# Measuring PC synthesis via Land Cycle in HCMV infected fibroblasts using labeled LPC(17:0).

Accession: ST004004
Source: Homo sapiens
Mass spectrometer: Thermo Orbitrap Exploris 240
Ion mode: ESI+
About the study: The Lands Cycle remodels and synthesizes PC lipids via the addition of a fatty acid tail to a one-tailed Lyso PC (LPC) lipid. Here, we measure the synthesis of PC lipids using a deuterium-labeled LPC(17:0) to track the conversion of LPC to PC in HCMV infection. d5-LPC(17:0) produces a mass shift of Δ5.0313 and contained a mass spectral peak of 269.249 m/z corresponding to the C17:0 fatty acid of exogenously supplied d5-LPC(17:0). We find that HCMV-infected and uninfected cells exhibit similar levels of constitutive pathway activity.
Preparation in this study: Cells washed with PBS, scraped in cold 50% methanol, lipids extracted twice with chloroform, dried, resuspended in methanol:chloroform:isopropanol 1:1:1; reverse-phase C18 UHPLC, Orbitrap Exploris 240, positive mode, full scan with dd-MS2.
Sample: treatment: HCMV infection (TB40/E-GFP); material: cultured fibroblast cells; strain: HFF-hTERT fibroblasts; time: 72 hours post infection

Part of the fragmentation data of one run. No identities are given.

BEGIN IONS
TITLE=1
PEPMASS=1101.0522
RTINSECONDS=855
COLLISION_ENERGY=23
278.3443 92
322.0179 83
664.9504 100
944.9103 84
1028.1630 82
END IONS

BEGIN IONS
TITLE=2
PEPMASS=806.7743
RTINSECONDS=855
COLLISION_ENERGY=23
216.8283 36
248.3118 40
369.3522 100
510.3242 37
END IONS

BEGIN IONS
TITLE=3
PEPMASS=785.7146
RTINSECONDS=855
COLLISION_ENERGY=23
88.0607 3
184.0734 4
202.0656 5
336.1309 3
417.3702 10
491.0613 4
604.3835 3
757.6478 3
785.7141 100
END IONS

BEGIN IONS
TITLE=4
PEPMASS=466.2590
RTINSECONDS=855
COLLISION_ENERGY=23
55.0257 63
56.0519 57
86.0287 52
168.8186 62
202.0655 100
243.8983 56
324.7981 58
440.2172 62
END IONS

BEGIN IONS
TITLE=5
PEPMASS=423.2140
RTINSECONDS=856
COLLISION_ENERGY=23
52.0765 1
89.0596 3
131.1227 1
133.0857 2
139.9348 1
151.0983 1
184.0511 1
258.7761 1
306.7080 1
423.2139 100
END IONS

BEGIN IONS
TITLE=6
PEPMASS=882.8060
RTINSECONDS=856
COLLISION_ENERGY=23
243.2108 5
369.3514 100
445.3009 5
475.0323 6
618.6616 5
673.4863 5
804.7493 6
END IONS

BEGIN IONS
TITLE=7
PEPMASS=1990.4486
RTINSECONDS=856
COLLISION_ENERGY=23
159.6350 33
163.3736 36
170.9737 38
181.0251 38
183.7544 43
288.0093 40
324.5304 43
450.7032 49
1012.9252 94
1080.8705 52
1130.8937 77
1228.9955 100
1229.1761 70
1311.6102 44
1525.7928 56
1554.9319 86
END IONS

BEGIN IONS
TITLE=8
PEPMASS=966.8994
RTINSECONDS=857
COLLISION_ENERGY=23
102.1277 100
369.1936 11
389.7719 11
538.4183 12
573.3822 13
784.0150 14
END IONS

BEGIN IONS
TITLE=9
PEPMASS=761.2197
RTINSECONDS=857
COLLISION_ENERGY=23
149.0443 7
184.0732 100
208.7857 6
221.0846 7
299.0616 16
300.0617 8
301.0600 20
355.0696 14
360.0298 9
398.8431 7
416.0393 8
418.0361 12
430.0878 12
431.0881 14
432.0877 12
506.1077 15
509.4288 7
END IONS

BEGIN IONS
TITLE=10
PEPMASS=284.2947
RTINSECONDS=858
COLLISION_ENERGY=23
284.2946 100
END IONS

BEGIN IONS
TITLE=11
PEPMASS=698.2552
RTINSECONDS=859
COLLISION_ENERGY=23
102.1276 100
104.1146 18
295.1038 54
369.1219 48
369.4288 19
397.3310 24
481.4260 24
497.0469 24
509.4572 40
537.4875 30
659.2133 22
END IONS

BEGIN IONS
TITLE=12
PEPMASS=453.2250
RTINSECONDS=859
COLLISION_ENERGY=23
57.0700 4
81.0699 9
95.0264 4
95.0855 5
98.9465 4
109.1010 5
120.9681 4
127.1113 4
141.9129 4
152.0594 3
155.1431 5
183.1745 7
347.8145 4
453.2247 100
END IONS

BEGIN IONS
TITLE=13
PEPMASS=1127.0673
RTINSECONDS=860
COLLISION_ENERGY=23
164.9287 80
177.7710 93
181.6922 84
191.2870 84
274.5582 84
595.7869 100
END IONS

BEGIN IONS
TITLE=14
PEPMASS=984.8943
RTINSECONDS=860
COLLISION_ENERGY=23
322.3260 22
428.3863 24
435.9879 21
561.3657 22
611.4626 19
619.9662 26
637.5754 22
750.5791 21
984.9012 100
END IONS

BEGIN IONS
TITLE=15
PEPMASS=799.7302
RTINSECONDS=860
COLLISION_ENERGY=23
125.0562 2
431.3850 11
480.7662 2
613.6583 2
799.7300 100
END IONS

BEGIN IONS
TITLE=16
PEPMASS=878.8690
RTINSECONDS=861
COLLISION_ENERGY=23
102.1276 100
436.4229 15
458.8369 16
573.7470 17
577.5192 85
578.5216 43
579.5320 100
604.5425 23
605.5487 94
776.8384 18
END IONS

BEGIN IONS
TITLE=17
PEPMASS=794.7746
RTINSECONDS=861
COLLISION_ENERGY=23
258.8357 84
262.7606 69
399.1420 77
437.3409 100
492.6886 78
686.3637 76
727.3429 75
END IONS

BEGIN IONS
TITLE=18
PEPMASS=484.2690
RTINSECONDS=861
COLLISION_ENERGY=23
58.9433 5
59.9162 5
69.9219 5
89.0597 10
107.9669 11
177.1118 6
327.2023 7
332.9562 5
399.1776 28
428.0111 5
467.3581 11
484.2750 100
END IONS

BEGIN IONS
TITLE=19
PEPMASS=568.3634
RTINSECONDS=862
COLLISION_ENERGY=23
63.0563 44
127.1473 45
139.8312 54
202.0657 79
246.9583 55
282.9455 52
301.2301 47
317.3752 47
483.2716 100
END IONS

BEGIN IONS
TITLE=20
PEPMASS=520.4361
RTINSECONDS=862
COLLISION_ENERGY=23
73.8832 88
249.0093 91
321.7095 89
327.3644 92
379.7106 85
388.2107 88
420.7050 97
439.3783 97
453.2232 100
468.0561 84
END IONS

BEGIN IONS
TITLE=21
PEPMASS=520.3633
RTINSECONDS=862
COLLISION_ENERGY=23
269.1020 88
378.2586 99
457.7993 100
END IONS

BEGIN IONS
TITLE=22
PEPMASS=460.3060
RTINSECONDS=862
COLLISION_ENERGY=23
83.8962 93
91.8621 100
124.9893 94
247.8109 85
282.7679 94
295.3014 92
END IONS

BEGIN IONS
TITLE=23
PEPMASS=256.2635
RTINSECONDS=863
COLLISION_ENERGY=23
256.1858 1
256.2633 100
END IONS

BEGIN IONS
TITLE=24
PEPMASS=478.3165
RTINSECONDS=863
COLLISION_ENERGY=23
55.2482 91
67.1583 84
98.2465 100
98.3447 93
105.1174 83
111.4054 86
END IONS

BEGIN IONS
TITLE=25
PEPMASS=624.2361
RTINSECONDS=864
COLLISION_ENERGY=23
156.8626 48
171.1310 63
202.0888 100
239.0941 58
264.8525 56
592.8632 51
END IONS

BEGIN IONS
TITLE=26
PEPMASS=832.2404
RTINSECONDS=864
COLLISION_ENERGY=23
202.0658 8
221.0847 13
225.0426 7
239.0956 14
257.1048 6
281.0520 13
285.8115 6
299.0619 22
335.9949 8
355.0700 100
362.8548 7
415.0377 18
429.0891 21
608.6971 7
671.3372 7
779.4113 7
799.8683 7
817.2449 7
END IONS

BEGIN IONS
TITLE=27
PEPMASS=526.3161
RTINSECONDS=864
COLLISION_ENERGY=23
133.0858 28
231.8915 19
327.2011 37
441.2243 100
END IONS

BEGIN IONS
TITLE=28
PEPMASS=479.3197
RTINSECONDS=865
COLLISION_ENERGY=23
58.0654 85
183.2337 85
295.1122 100
346.0102 81
END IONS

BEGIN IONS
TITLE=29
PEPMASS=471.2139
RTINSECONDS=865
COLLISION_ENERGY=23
62.0564 3
162.0640 3
237.1333 6
327.7180 3
364.1871 3
396.0294 3
416.8275 2
471.2143 100
END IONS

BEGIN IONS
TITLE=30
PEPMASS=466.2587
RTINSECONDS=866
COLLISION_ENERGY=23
85.8865 82
250.7457 78
291.6811 100
327.0979 82
END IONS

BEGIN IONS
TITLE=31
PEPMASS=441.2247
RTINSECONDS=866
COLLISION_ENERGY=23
122.9382 1
441.2244 100
END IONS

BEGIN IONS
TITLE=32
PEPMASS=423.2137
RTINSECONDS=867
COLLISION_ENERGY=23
89.0597 2
93.1089 1
98.0969 1
167.9362 1
324.9260 1
397.3850 1
423.2140 100
END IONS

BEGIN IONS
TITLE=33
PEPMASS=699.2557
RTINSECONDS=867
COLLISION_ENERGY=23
88.9851 16
102.1278 100
153.1528 14
289.7805 16
295.1027 29
304.3739 14
341.9511 17
397.3318 17
453.3929 15
481.4266 23
509.4603 32
537.4894 26
599.6386 18
663.3222 17
END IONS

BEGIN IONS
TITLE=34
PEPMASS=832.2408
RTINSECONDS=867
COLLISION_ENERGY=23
104.8891 11
114.9682 10
239.0966 13
240.0953 15
279.8106 10
281.0504 15
299.0624 23
355.0705 100
356.0707 54
416.0356 12
END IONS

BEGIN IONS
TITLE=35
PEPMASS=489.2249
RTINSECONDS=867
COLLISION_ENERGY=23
80.9231 1
85.0107 1
101.9633 1
239.9711 1
340.7575 1
377.1888 2
418.9980 1
433.2499 2
489.2251 100
END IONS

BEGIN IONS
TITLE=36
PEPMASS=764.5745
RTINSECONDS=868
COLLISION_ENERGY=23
102.1277 100
333.7712 5
607.3923 19
623.8443 5
663.4535 21
714.0804 5
723.5906 5
END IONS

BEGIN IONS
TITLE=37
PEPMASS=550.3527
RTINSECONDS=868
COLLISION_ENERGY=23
126.0027 65
163.9810 100
168.1332 61
304.2474 67
401.2510 64
483.2619 72
END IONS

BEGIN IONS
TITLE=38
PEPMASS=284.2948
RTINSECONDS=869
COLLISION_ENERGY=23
284.2946 100
END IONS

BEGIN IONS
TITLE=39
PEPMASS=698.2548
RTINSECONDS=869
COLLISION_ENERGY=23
102.1278 100
207.9047 23
221.0848 39
239.0946 49
254.9783 24
295.1024 62
329.1861 26
369.1214 41
396.3403 25
425.3675 26
435.0406 26
494.8888 26
509.4551 46
537.4867 47
594.9677 27
END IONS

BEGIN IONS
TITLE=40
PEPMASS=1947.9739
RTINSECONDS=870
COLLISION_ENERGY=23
232.3875 78
432.1554 92
545.0049 86
615.9686 98
675.9390 100
847.1857 89
1067.6978 100
1342.4648 91
END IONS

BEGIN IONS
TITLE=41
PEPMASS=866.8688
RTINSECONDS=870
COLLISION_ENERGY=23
102.1277 100
199.1192 12
292.1830 15
529.7496 13
560.3610 14
863.9569 15
END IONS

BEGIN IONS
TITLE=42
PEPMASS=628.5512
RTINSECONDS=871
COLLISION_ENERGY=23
103.1071 78
232.7647 81
277.8463 78
310.0436 74
501.2740 100
END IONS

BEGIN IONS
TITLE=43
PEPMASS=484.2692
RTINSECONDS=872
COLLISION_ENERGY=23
51.9182 5
57.0545 6
89.0597 15
107.9669 12
108.8575 6
113.9590 5
137.9710 5
177.1122 6
192.8058 6
273.2422 7
356.9874 6
399.1779 31
426.3362 6
467.3571 15
484.2752 100
END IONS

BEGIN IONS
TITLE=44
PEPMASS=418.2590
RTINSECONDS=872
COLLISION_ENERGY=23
77.0470 93
127.8372 85
163.1178 100
164.2055 95
268.7763 87
END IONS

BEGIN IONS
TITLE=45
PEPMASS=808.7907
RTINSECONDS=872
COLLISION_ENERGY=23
138.0312 23
369.3516 100
479.4001 20
609.9412 23
END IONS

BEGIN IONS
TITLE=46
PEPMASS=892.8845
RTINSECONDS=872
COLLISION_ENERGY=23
102.1277 100
106.9035 6
110.8800 6
122.0085 6
156.9531 6
193.8845 6
201.2256 6
241.0351 5
267.1379 6
334.7924 6
335.7578 6
892.8960 16
END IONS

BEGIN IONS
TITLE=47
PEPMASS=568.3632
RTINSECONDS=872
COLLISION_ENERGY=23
152.9732 31
162.1578 30
294.7929 33
481.2397 32
483.2703 100
548.2183 30
END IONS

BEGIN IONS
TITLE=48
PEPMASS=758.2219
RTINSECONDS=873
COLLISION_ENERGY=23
104.1408 4
149.0450 11
167.0554 7
184.0735 14
194.9241 3
196.2249 4
221.0847 24
225.0434 7
233.1591 3
239.0952 17
281.0508 40
295.1036 10
299.0616 100
332.3416 4
341.0177 16
355.0695 56
359.0291 36
415.0366 49
429.0887 65
450.4790 4
503.1071 63
702.4913 4
758.2207 10
END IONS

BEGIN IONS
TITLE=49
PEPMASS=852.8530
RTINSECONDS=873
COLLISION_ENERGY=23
118.8662 37
124.1676 41
129.9734 56
134.1759 38
142.8405 39
193.2269 41
205.9923 36
258.9715 49
380.9661 42
430.7441 46
500.9467 42
551.5023 53
579.5298 100
END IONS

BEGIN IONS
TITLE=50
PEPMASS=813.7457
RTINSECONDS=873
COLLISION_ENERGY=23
184.0732 1
197.8751 1
200.9964 1
207.9985 1
320.9078 1
369.3508 1
445.4012 18
451.2331 1
461.1211 1
501.3213 1
535.7214 1
667.5209 1
813.7453 100
END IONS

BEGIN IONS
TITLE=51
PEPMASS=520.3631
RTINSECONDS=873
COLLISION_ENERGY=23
109.9075 84
164.8744 100
205.8897 80
230.1707 92
285.2590 82
477.2401 80
END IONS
